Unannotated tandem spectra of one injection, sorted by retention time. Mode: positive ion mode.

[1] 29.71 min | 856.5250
838.6303  100 | 820.6101  36 | 697.5812  32 | 822.6871  28 | 715.7377  27 | 639.5839  19 | 797.5806  13 | 813.7430  12 | 804.6119  11 | 341.3511  10 | 824.6358  8 | 183.9550  7 | 657.6246  7 | 795.5472  6 | 726.6818  6 | 679.6366  6 | 796.6347  5 | 769.6805  5 | 780.5920  5 | 812.6869  4 | 668.6774  4 | 839.5205  4

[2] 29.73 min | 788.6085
770.6839  100 | 184.0164  67 | 603.7576  33 | 729.6135  16 | 771.6743  10 | 364.3010  7 | 647.7171  5 | 754.7532  5 | 711.7609  4 | 407.4562  3 | 730.7165  3 | 779.7059  3 | 752.7078  3 | 185.0590  3 | 504.3685  2 | 756.6747  2

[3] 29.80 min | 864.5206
846.6046  100 | 533.4592  89 | 723.5950  81 | 341.3100  65 | 571.4797  58 | 577.4960  53 | 656.5222  50 | 668.5478  47 | 563.5314  44 | 704.6486  36 | 686.4924  36 | 439.5037  36 | 694.5665  32 | 545.4923  26 | 674.4589  24 | 682.5405  23 | 559.5486  23 | 718.5179  18 | 675.5036  16 | 712.5695  15 | 700.5047  15 | 705.7018  12

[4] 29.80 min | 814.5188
184.0731  100 | 341.3047  17 | 673.5037  13 | 439.3415  7 | 655.4933  5 | 185.0768  5 | 315.1955  4 | 407.2426  4 | 297.1845  4 | 395.3148  3 | 389.2316  2 | 124.9996  2 | 291.1954  2 | 333.2056  2 | 630.4765  2

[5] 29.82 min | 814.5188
673.7006  100 | 796.6779  92 | 778.6575  20 | 341.3886  18 | 655.6475  17 | 629.7688  16 | 184.0197  11 | 780.7030  7 | 482.4404  7 | 464.4985  7 | 755.6777  7 | 580.6042  6 | 795.8279  5 | 770.7959  5 | 390.3443  4 | 407.4061  4 | 754.6710  4 | 753.4807  3 | 439.4820  3 | 637.7056  3 | 797.7763  3 | 591.6786  2

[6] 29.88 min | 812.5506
794.6453  100 | 753.6578  80 | 671.6286  52 | 627.6427  50 | 184.0189  43 | 776.7192  16 | 754.6807  16 | 752.7598  15 | 572.3798  14 | 780.7396  13 | 779.6948  10 | 653.7713  9 | 725.7678  8 | 768.6662  8 | 629.6622  7 | 207.9216  7 | 778.6989  6 | 795.6974  6 | 781.7064  5 | 605.8204  5 | 672.6235  4 | 750.5664  4

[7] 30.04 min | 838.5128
184.0732  100 | 697.5019  34 | 655.4904  28 | 341.3049  11 | 679.4934  9 | 779.4879  7 | 339.1958  6 | 795.4819  5 | 655.6168  4 | 715.5009  4 | 413.2272  3 | 124.9994  3 | 321.1843  3 | 777.4732  2

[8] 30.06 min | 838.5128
697.6107  100 | 820.5849  65 | 779.5692  41 | 653.6758  25 | 802.5708  19 | 795.5738  14 | 679.5963  13 | 183.9726  7 | 777.5901  6 | 806.7132  5 | 780.6879  4 | 572.2120  3 | 715.6021  3 | 341.3030  3 | 794.7503  3 | 655.4952  2 | 821.3104  2 | 698.4736  2

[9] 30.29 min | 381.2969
363.4391  100 | 321.2840  48 | 345.3920  29 | 335.2789  22 | 317.3463  19 | 373.3488  18 | 293.1919  16 | 364.2923  14 | 221.1992  13 | 289.2780  12 | 311.3049  9 | 121.0697  9 | 279.2240  9 | 337.3503  8 | 287.2978  8 | 239.2096  7 | 281.2178  7 | 253.2780  6 | 261.2112  6 | 323.1848  6 | 271.0133  6 | 269.2716  5

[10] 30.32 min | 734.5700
183.9991  100 | 716.5250  13 | 494.3615  7 | 676.5188  5 | 691.3489  5 | 634.5887  4 | 593.6311  4 | 702.7511  3 | 496.3179  3 | 358.3294  3 | 717.4415  3 | 636.5461  2 | 515.7350  2

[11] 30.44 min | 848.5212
830.6493  100 | 688.5105  69 | 392.3019  50 | 707.6257  22 | 812.5536  22 | 780.5649  20 | 702.5964  20 | 732.5971  18 | 676.6187  16 | 816.5901  15 | 457.2903  13 | 184.0812  13 | 341.3438  12 | 798.7942  9 | 448.4076  9 | 670.6282  8 | 391.2524  8 | 571.5209  8 | 658.5429  8 | 439.4307  7 | 730.5592  7 | 466.4044  7

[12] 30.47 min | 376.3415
359.3265  100 | 358.4112  98 | 360.4413  40 | 215.2379  34 | 335.2940  30 | 318.0634  29 | 302.1330  26 | 319.2282  24 | 316.1893  21 | 217.1485  19 | 272.1446  15 | 193.0348  15 | 211.0930  14 | 292.2552  13 | 150.0716  13 | 317.2247  11 | 257.1125  11 | 297.2782  11 | 194.0145  10 | 331.9745  10 | 187.1499  9 | 203.9440  9

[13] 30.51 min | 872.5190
854.6451  100 | 392.3882  34 | 731.7045  25 | 813.7095  19 | 829.7122  13 | 840.7996  12 | 836.7740  12 | 481.4537  10 | 687.7568  10 | 604.4914  9 | 754.5861  8 | 184.0601  8 | 855.7765  7 | 812.6920  7 | 724.6685  5 | 712.6851  5 | 768.7140  5 | 838.7551  5 | 749.8442  5 | 804.7224  5 | 822.8869  5 | 728.6884  5

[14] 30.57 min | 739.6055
721.6311  100 | 681.6422  67 | 680.8563  51 | 739.6129  50 | 665.7876  46 | 376.4327  27 | 672.8608  27 | 722.5809  24 | 574.8544  23 | 679.5010  21 | 533.4825  20 | 695.6215  20 | 676.5421  20 | 696.5320  19 | 399.3618  18 | 616.6890  18 | 613.4114  17 | 693.0407  16 | 660.1107  15 | 641.7076  15 | 184.0475  13 | 675.3509  13

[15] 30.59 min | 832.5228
814.7015  100 | 798.6215  65 | 673.6970  43 | 691.6328  41 | 796.7148  28 | 439.4389  26 | 184.0428  21 | 562.5500  19 | 341.3214  18 | 800.6707  16 | 780.7427  16 | 714.6392  16 | 657.6501  14 | 676.5140  12 | 732.6343  12 | 773.6995  12 | 655.6307  11 | 682.6173  11 | 573.5767  10 | 591.5792  9 | 778.6888  8 | 797.7938  8

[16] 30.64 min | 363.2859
345.3140  100 | 195.2193  40 | 99.0737  38 | 266.3319  38 | 247.2290  37 | 307.2014  21 | 327.3981  20 | 149.1041  19 | 194.1528  17 | 287.3380  15 | 346.3743  12 | 89.0454  12 | 321.2736  10 | 305.1673  10 | 257.2773  9 | 177.1434  7 | 303.3360  7 | 305.7780  6 | 354.2697  6 | 320.2315  5 | 281.0111  4 | 113.1191  4

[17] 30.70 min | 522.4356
505.5410  100 | 311.3616  13 | 504.8905  13

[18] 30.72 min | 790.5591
690.5000  100 | 605.6193  91 | 772.6249  64 | 650.5130  37 | 183.9802  22 | 649.5519  6 | 754.5800  5 | 731.6282  3 | 773.6250  3 | 747.4460  2 | 771.5752  2

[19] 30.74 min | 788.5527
770.6262  100 | 183.9949  84 | 603.6710  28 | 729.6688  16 | 647.5884  12 | 425.3271  9 | 548.3919  8 | 650.6632  8 | 364.3108  7 | 711.7000  6 | 754.6174  4 | 752.6699  4 | 771.6725  3 | 407.3796  3 | 756.6754  3 | 253.1602  3 | 389.3140  3 | 530.4187  3 | 394.2119  2

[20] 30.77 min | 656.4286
392.3486  100 | 265.1192  68 | 638.5071  41 | 515.5433  9 | 639.6230  4 | 597.5284  4 | 341.3476  3 | 181.1961  3 | 312.3903  3 | 388.2451  3 | 390.2419  3 | 571.3138  2

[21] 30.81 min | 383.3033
365.3462  100 | 323.2234  32 | 327.2589  23 | 271.1172  15 | 247.3034  11 | 265.2254  11 | 273.2164  11 | 109.0947  9 | 195.0802  8 | 239.2000  8 | 348.4202  8 | 341.3687  8 | 155.1158  7 | 319.0765  7 | 347.3210  7 | 337.3917  7 | 171.1309  6 | 149.1200  6 | 267.1961  6 | 141.0820  5 | 225.0949  5 | 301.3426  5

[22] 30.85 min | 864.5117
479.4630  100 | 341.3246  93 | 723.6335  82 | 846.6324  69 | 573.5597  46 | 602.6069  45 | 780.6638  43 | 812.7211  41 | 830.7130  34 | 605.5598  34 | 696.5262  31 | 657.5405  28 | 517.5559  25 | 533.4195  22 | 491.4908  21 | 392.4044  21 | 623.5890  20 | 563.5635  20 | 439.5043  19 | 646.6097  17 | 714.6087  15 | 675.6194  15

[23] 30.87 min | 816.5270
798.7424  100 | 799.8119  41 | 716.6648  38 | 675.7567  28 | 676.7072  24 | 184.0788  20 | 780.6810  13 | 757.7701  9 | 657.7794  8 | 307.2063  8 | 530.3962  6 | 631.6531  6 | 816.5317  5 | 425.4899  5 | 407.4379  4 | 548.5500  4 | 755.6901  4 | 389.3843  4 | 547.5814  3 | 674.9804  3 | 392.4489  3 | 325.3231  2

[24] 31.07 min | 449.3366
431.4268  100 | 393.2812  49 | 389.3688  32 | 291.2649  26 | 392.0783  14 | 432.3956  12 | 419.4223  12 | 420.0846  9 | 413.3338  8 | 362.2216  7 | 337.1230  7 | 281.3370  6 | 368.1774  6 | 433.2487  6 | 407.3034  6 | 367.0144  5 | 429.7243  5 | 313.2501  5 | 95.0733  5 | 417.2126  5 | 308.1803  4 | 227.1786  4

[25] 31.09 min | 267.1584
207.2131  100 | 249.2337  59 | 225.0843  10 | 169.0550  8 | 235.1815  7 | 211.1118  7 | 221.1708  5 | 96.9662  5 | 123.0720  5 | 227.0596  5 | 193.1298  5 | 189.1078  5 | 208.0618  5 | 141.1461  4 | 222.0913  4 | 209.2675  4 | 231.1873  4 | 251.2074  3 | 84.9619  3 | 145.1094  3 | 203.2161  3 | 190.1634  3

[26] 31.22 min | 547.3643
529.5562  100 | 530.5054  77 | 428.4471  31 | 487.5494  30 | 489.3735  28 | 376.2503  26 | 479.0985  23 | 534.8452  21 | 464.2698  21 | 503.5396  21 | 485.7394  20 | 524.9168  18 | 511.3622  17 | 389.2759  17 | 483.3003  17 | 316.2461  16 | 488.6773  16 | 462.3561  14 | 440.4215  14 | 184.1284  14 | 471.5603  13 | 480.0049  12

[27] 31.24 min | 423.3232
405.4424  100 | 414.9287  70 | 406.3919  44 | 387.3180  23 | 377.4623  19 | 385.0243  18 | 381.3595  17 | 339.3375  17 | 367.3795  16 | 282.3088  15 | 415.8499  15 | 267.2277  14 | 283.2252  13 | 253.2469  12 | 311.0555  11 | 321.3811  10 | 382.2287  10 | 393.3186  10 | 303.2811  10 | 134.9837  10 | 265.3229  9 | 363.3555  9

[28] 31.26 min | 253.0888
235.1982  100 | 210.9879  80 | 207.2369  52 | 193.1588  28 | 58.9906  23 | 195.0863  21 | 197.2253  20 | 109.1040  19 | 194.0107  18 | 165.1392  18 | 225.1782  16 | 176.9948  16 | 161.0838  14 | 113.0395  9 | 208.2267  9 | 147.1537  8 | 236.2641  8 | 221.2806  7 | 133.1689  6 | 189.1921  6 | 125.1679  5 | 151.0967  4

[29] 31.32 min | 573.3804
555.5476  100 | 515.5417  96 | 506.9904  64 | 540.8910  51 | 564.7693  42 | 501.5854  34 | 532.8488  23 | 457.5545  22 | 527.7048  21 | 473.7986  19 | 487.7702  18 | 499.9363  18 | 517.6174  17 | 183.9862  17 | 334.8555  17 | 401.3500  16 | 526.9364  16 | 417.9437  16 | 451.2198  16 | 556.4660  16 | 450.4953  14 | 195.2500  13

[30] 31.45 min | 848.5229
830.6556  100 | 392.3562  68 | 707.6826  26 | 457.3976  20 | 688.5884  19 | 658.5302  16 | 812.7098  15 | 676.6690  13 | 816.7983  12 | 798.7237  9 | 437.1861  8 | 390.1527  8 | 184.0414  8 | 780.5920  8 | 670.6019  8 | 722.7454  7 | 341.3769  7 | 294.3333  7 | 702.6666  7 | 698.5608  7 | 640.6230  7 | 696.6102  6

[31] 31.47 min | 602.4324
317.2691  100 | 318.2969  77 | 584.5786  55 | 585.5389  32 | 515.5194  31 | 480.0486  29 | 562.7917  29 | 341.3972  25 | 495.0085  23 | 502.4552  23 | 583.3620  21 | 392.4314  20 | 261.2424  20 | 346.4246  19 | 532.3058  19 | 466.3796  18 | 187.0025  18 | 528.7021  17 | 476.9306  16 | 501.4570  15 | 559.6412  14 | 147.1501  14

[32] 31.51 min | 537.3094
520.0159  100 | 504.3008  41 | 519.0157  23 | 281.1318  20 | 528.2454  17 | 477.4434  17 | 479.0126  13 | 520.6926  13 | 366.9628  13 | 365.3907  13 | 299.1987  10 | 501.2896  10 | 262.3141  10 | 364.3645  8 | 411.4293  8 | 526.6676  8 | 394.4421  7 | 291.2106  7 | 149.1353  7 | 415.2834  7 | 521.4035  6 | 282.1139  6

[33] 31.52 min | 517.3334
405.2094  100 | 404.2060  56 | 461.2721  30 | 349.1465  20 | 348.1437  18 | 403.2027  8 | 460.2692  8 | 347.1402  5 | 292.0811  2

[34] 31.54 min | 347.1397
291.0778  100 | 347.1404  70 | 197.0360  15

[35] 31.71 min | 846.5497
828.6897  100 | 686.4552  80 | 705.6421  64 | 661.7800  62 | 674.6225  53 | 700.6531  45 | 814.6928  30 | 183.9964  22 | 673.6027  22 | 728.6136  17 | 702.6431  15 | 796.6645  15 | 390.3937  15 | 810.6789  14 | 803.6945  12 | 711.5562  12 | 758.6191  12 | 786.6191  11 | 787.6807  10 | 659.5089  10 | 548.2878  10 | 480.4617  9

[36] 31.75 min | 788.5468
770.6390  100 | 184.0091  91 | 603.6243  33 | 729.6571  14 | 711.5800  11 | 647.6338  10 | 688.5842  10 | 548.4521  5 | 756.5930  4 | 638.5524  4 | 364.3898  4 | 771.6519  3 | 752.7166  3 | 670.5177  3 | 738.6841  2 | 736.7086  2 | 754.6976  2

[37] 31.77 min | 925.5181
599.6733  100 | 907.5599  29 | 866.6644  17 | 665.6786  12 | 865.5338  9 | 894.0052  8 | 840.7082  7 | 908.8118  5 | 842.8636  5 | 311.2567  5 | 846.0363  5 | 518.1014  4 | 756.2178  4 | 909.5991  4 | 602.5768  4 | 887.8396  4 | 861.6638  4 | 785.8255  4 | 883.5277  3 | 585.9347  3 | 641.6192  3 | 708.6226  3

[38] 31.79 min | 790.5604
605.6237  100 | 772.6382  47 | 650.6038  37 | 690.5397  30 | 183.9713  25 | 649.5858  13 | 731.6237  8 | 758.6312  4 | 754.7228  3 | 185.0484  3 | 740.5464  2 | 692.6827  2 | 747.6880  2 | 773.5886  2 | 756.6532  2 | 631.6091  2

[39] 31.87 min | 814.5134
184.0733  100 | 673.5043  14 | 341.3050  13 | 315.1959  5 | 655.4937  4 | 297.1850  3 | 407.2431  3 | 217.1225  3 | 124.9998  2 | 333.2065  2 | 289.1794  2

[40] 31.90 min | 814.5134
673.6068  100 | 796.6599  70 | 778.5949  18 | 655.6046  15 | 184.0004  14 | 629.6479  8 | 796.0416  8 | 755.6019  6 | 754.6157  5 | 753.6244  5 | 341.3991  5 | 714.5576  2 | 780.6907  2

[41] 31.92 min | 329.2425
253.0761  100 | 311.3109  86 | 250.9497  84 | 312.2503  43 | 255.2119  33 | 269.1778  31 | 287.2562  24 | 172.9844  23 | 137.0512  20 | 273.2909  18 | 292.2443  18 | 147.0050  15 | 197.2154  14 | 268.3214  13 | 266.3226  12 | 307.6758  11 | 215.1538  10 | 270.8454  10 | 175.0307  9 | 191.1871  9 | 243.1193  9 | 293.2889  7

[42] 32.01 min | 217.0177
157.1777  100 | 173.1372  41 | 114.9663  40 | 176.0948  17 | 121.1081  15 | 175.0089  13 | 158.0959  12 | 147.0227  12 | 155.0746  10 | 172.0312  10 | 171.1813  10 | 159.1110  6 | 111.0239  4

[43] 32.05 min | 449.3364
431.5253  100 | 389.3706  36 | 408.4489  27 | 391.3788  19 | 407.4489  18 | 406.4364  13 | 440.3353  12 | 432.3845  12 | 417.3581  11 | 393.3577  8 | 438.7456  7 | 392.4072  6 | 305.0589  6 | 165.0190  6 | 228.0965  6 | 241.2679  5 | 349.2351  5 | 254.3006  5 | 430.8998  5 | 143.0887  5 | 307.1231  5 | 142.1385  5

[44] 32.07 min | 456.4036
397.4177  100 | 398.4890  18 | 438.4516  11 | 396.4151  5 | 383.4612  3 | 325.2912  3 | 426.7773  3 | 427.4403  2

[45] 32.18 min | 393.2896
149.0233  100 | 150.0267  91 | 393.2940  69 | 151.0278  40 | 295.3192  22 | 155.0105  22 | 169.0383  12 | 168.0370  11 | 167.0336  10 | 95.0856  7 | 122.1086  6 | 317.9278  6 | 131.0950  5 | 173.9705  5 | 237.1579  5 | 227.2536  5

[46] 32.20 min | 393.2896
281.2334  100 | 149.9925  93 | 149.0027  91 | 150.9799  72 | 280.2588  69 | 375.2901  38 | 114.0631  33 | 113.0238  31 | 279.3171  24 | 168.0640  24 | 263.2141  19 | 167.0701  17 | 71.0779  16 | 154.9859  16 | 384.7106  12 | 352.2853  7 | 239.2445  7 | 169.0421  6 | 337.2301  6 | 335.2882  4 | 195.1711  4 | 307.2087  4

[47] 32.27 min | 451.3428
433.4178  100 | 410.3677  62 | 391.3993  48 | 392.4201  41 | 409.3202  40 | 439.4251  35 | 192.9005  33 | 408.4816  29 | 283.1772  26 | 443.3977  26 | 415.4726  26 | 390.6601  25 | 441.7245  24 | 377.3170  20 | 133.0336  19 | 406.4190  18 | 393.3806  17 | 421.3208  16 | 348.4267  16 | 407.2105  15 | 237.1849  13 | 257.1761  13

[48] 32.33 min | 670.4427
279.1204  100 | 392.3016  74 | 652.5148  41 | 529.4644  21 | 163.0033  5 | 186.9985  4 | 402.2602  2

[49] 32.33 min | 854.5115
184.0732  100 | 723.3843  41 | 695.4866  37 | 713.4938  33 | 625.4069  31 | 164.0082  26 | 443.2529  16 | 766.4296  15 | 811.4728  13 | 120.9661  13 | 793.4675  11 | 515.2717  11 | 854.5145  11 | 279.0241  10 | 558.3148  10 | 671.4887  9 | 345.2033  8 | 373.1991  7 | 341.3062  7 | 145.9979  7 | 247.0336  6 | 395.3145  6

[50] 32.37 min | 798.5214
780.6595  100 | 657.5882  25 | 407.3001  22 | 392.2506  19 | 466.4774  13 | 739.6594  11 | 184.0378  8 | 389.2778  7 | 762.7160  6 | 639.8029  3 | 738.5911  3 | 766.6065  3 | 530.3039  3 | 781.6818  3 | 779.7731  2 | 564.5532  2 | 613.5840  2 | 755.5335  2

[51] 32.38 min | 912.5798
184.0733  100 | 765.4314  75 | 729.5303  66 | 641.4400  52 | 146.9793  27 | 853.5203  27 | 774.0105  24 | 886.8104  23 | 881.3027  23 | 265.7232  22 | 550.2505  20 | 232.2067  19 | 908.2073  19 | 234.8024  18 | 656.5499  17 | 122.0246  14

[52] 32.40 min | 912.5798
853.6650  100 | 894.5724  22 | 680.5183  16 | 694.5707  11 | 825.5731  11 | 771.5222  10 | 854.5185  9 | 869.5185  9 | 880.4713  9 | 878.9274  9 | 752.5435  8 | 628.7347  8 | 644.6925  8 | 729.8168  8 | 853.0094  8 | 635.3550  7 | 896.0754  7 | 727.5353  7 | 836.7482  6 | 644.0587  5 | 867.5894  5 | 806.6904  5

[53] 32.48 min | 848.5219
184.0733  100 | 341.3049  16 | 392.2926  14 | 294.3155  11 | 173.0806  11 | 129.0546  6 | 121.0647  4 | 163.0754  3 | 665.5187  3 | 439.3429  3 | 297.1313  3 | 155.0114  2 | 124.9998  2 | 95.0854  2 | 547.4029  2 | 185.0764  2

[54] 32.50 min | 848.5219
830.6473  100 | 392.3492  86 | 341.3262  56 | 439.3765  31 | 707.5459  30 | 688.5287  25 | 789.6087  19 | 616.5781  18 | 457.2781  18 | 658.5873  16 | 477.4874  15 | 184.0092  14 | 816.6620  14 | 702.6165  14 | 630.6477  12 | 580.5299  12 | 670.5203  12 | 676.5979  11 | 482.4742  10 | 805.4955  9 | 610.4325  8 | 653.5079  8

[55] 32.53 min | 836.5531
653.4740  100 | 695.4841  69 | 184.0731  45 | 565.3856  37 | 689.3787  21 | 793.4617  18 | 777.4678  16 | 146.9817  13 | 713.4937  10 | 677.4729  9 | 748.4522  8 | 635.4650  7 | 653.6030  4 | 443.2537  4 | 775.4542  4 | 659.4697  3 | 120.9654  2 | 164.0079  2

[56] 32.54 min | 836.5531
777.6001  100 | 818.6865  40 | 793.6334  38 | 748.6293  34 | 651.6913  25 | 695.6357  22 | 653.6414  17 | 800.6826  11 | 759.6695  10 | 819.7574  9 | 713.7601  8 | 667.5795  8 | 775.6573  6 | 804.6778  5 | 635.6652  4 | 792.8083  4 | 778.8470  3 | 677.5237  3 | 718.5659  3 | 747.7264  3 | 650.7133  2 | 583.4963  2

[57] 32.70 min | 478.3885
442.5117  100 | 461.4234  86 | 460.3457  80 | 410.4060  73 | 419.4926  50 | 428.4960  33 | 433.3503  24 | 446.4836  22 | 416.4956  19 | 418.3742  19 | 243.2441  17 | 376.3563  17 | 391.2245  16 | 347.2522  15 | 341.3909  12 | 336.7851  12 | 404.4371  11 | 335.7128  11 | 227.1974  11 | 435.1343  11 | 443.7830  10 | 274.2087  10

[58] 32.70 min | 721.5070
184.0731  100 | 185.0770  7 | 195.1290  4 | 296.7052  4 | 692.6153  4 | 264.7108  4 | 540.2556  4 | 95.9108  4

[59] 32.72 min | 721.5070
597.5962  100 | 184.1180  93 | 703.6159  81 | 663.7143  35 | 598.6375  35 | 712.6808  24 | 623.7285  23 | 677.5475  23 | 704.6398  21 | 615.1149  21 | 513.4016  20 | 691.3585  17 | 461.5598  16 | 578.7766  16 | 473.7733  16 | 661.6046  15 | 591.6245  15 | 686.5919  14 | 596.0084  14 | 451.5483  13 | 692.8842  13 | 624.6887  12

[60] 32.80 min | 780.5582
721.6431  100 | 184.0109  95 | 762.6952  80 | 639.5707  77 | 597.6177  20 | 722.5916  13 | 682.7706  6 | 392.4158  5 | 514.4977  5 | 748.6692  5 | 730.7335  5 | 341.3804  4 | 598.6339  4 | 657.8415  4 | 737.3584  3 | 496.2729  3 | 439.8734  3 | 656.6932  3 | 719.8764  3 | 417.4356  3 | 744.7166  3 | 720.8549  3

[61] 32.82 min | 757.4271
698.6172  100 | 739.6416  61 | 184.0971  45 | 697.6534  31 | 616.6536  20 | 574.7457  19 | 633.6595  13 | 634.8948  12 | 748.5950  12 | 740.4862  11 | 714.7529  9 | 517.4573  7 | 617.5848  7 | 725.5662  7 | 568.2568  6 | 528.5212  6 | 659.7468  6 | 185.1733  6 | 460.3816  6 | 444.9768  6 | 505.5812  5 | 504.3582  5

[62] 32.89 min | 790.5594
605.6848  100 | 772.7369  18 | 184.0413  14 | 650.7048  7 | 649.7248  6 | 690.4815  6 | 731.5939  4 | 773.7645  3 | 747.6125  3 | 604.5701  2 | 756.6884  2

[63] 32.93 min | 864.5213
439.3718  100 | 846.5792  63 | 341.3248  48 | 485.3857  44 | 626.3927  18 | 723.5725  17 | 580.4160  16 | 562.4055  14 | 529.4345  12 | 453.4396  11 | 479.4473  8 | 670.4225  6 | 499.4778  5 | 395.4560  4 | 640.5620  4 | 449.4526  4 | 821.5848  3 | 634.4978  3 | 591.5391  3 | 705.6778  3 | 511.3892  3 | 579.5140  3

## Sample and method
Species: Papio anubis
MS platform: LTQ Orbitrap Velos (Thermo Scientific)
Material: fetal cardiac tissue
Dataset: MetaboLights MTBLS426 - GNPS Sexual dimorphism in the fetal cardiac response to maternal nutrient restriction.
